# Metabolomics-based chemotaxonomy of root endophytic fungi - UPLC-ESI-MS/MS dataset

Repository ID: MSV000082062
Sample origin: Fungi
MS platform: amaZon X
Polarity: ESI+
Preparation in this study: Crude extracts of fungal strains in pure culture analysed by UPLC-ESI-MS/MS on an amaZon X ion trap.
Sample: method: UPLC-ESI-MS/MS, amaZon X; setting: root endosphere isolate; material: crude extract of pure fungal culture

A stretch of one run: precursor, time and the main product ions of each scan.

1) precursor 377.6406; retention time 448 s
m/z	RelativeIntensity %
187.137	13
203.137	7
205.159	8
235.114	21
251.148	7
263.202	10
269.148	9
291.171	8
299.247	7
301.129	40
309.155	27
319.157	21
327.174	13
341.147	70
342.213	17
359.164	100
360.232	12
361.172	11

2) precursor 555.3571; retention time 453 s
m/z	RelativeIntensity %
437.040	13
438.044	4
441.064	6
451.047	13
452.049	3
469.050	16
483.049	11
484.014	4
511.058	14
512.031	5
513.062	7
527.020	100
527.982	33
529.024	6
540.006	3

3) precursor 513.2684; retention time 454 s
m/z	RelativeIntensity %
471.068	14
472.076	4
485.053	100
486.029	32
487.085	7
493.988	6

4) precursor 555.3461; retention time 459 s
m/z	RelativeIntensity %
437.019	15
438.019	3
441.099	5
451.056	12
469.040	19
483.029	13
484.089	4
511.049	10
512.047	13
513.032	10
527.000	100
528.021	24
529.032	7
536.021	8
538.020	30
539.007	9

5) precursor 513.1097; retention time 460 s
m/z	RelativeIntensity %
452.025	5
471.023	15
472.082	5
473.107	4
480.071	18
481.048	9
484.031	4
485.055	100
486.034	34
487.064	7
493.006	8
493.498	6
494.008	39
494.986	12
495.986	3
497.037	18
498.007	13

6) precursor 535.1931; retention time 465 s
m/z	RelativeIntensity %
491.035	100
492.031	31
493.030	4
517.017	12

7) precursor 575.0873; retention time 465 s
m/z	RelativeIntensity %
287.004	21
287.961	5
301.059	16
471.019	8
485.072	9
511.053	10
512.027	12
513.090	9
531.008	35
531.999	8
538.980	88
540.016	29
541.021	9
541.965	7
556.053	14
557.007	100
557.987	49
559.000	27

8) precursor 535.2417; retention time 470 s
m/z	RelativeIntensity %
219.071	3
245.041	4
271.022	60
272.018	9
273.051	5
277.042	100
278.035	18
298.999	4
489.064	4
490.068	3
491.039	31
492.013	9
499.011	5
501.098	3
502.041	8
516.037	5
517.000	47
518.019	17

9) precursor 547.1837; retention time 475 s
m/z	RelativeIntensity %
243.033	12
257.032	7
271.015	8
273.043	100
274.028	13
275.025	14
324.996	12
461.060	19
482.981	26
484.032	9
485.025	9
486.082	8
501.009	38
501.969	10
503.035	10
511.001	21
529.028	48
529.968	17

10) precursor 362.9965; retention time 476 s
m/z	RelativeIntensity %
123.093	6
201.062	12
203.121	5
217.178	5
221.181	10
223.147	10
229.119	6
235.139	10
291.120	9
299.209	6
309.153	24
310.143	5
317.167	6
327.129	36
328.190	8
343.148	13
345.154	100
346.148	20

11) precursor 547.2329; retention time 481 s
m/z	RelativeIntensity %
243.028	6
256.980	6
273.046	100
274.026	13
275.063	9
461.044	9
473.044	5
482.990	12
485.052	10
486.092	4
501.052	18
502.051	5
503.051	10
511.024	21
512.015	8
528.981	41
530.020	31
531.001	8

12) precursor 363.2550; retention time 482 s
m/z	RelativeIntensity %
187.147	6
201.097	9
203.134	6
205.172	5
221.091	8
223.181	9
235.157	12
291.206	6
303.153	8
309.180	20
311.173	10
325.173	6
327.161	38
328.172	8
343.176	97
344.162	40
345.153	100
346.145	22
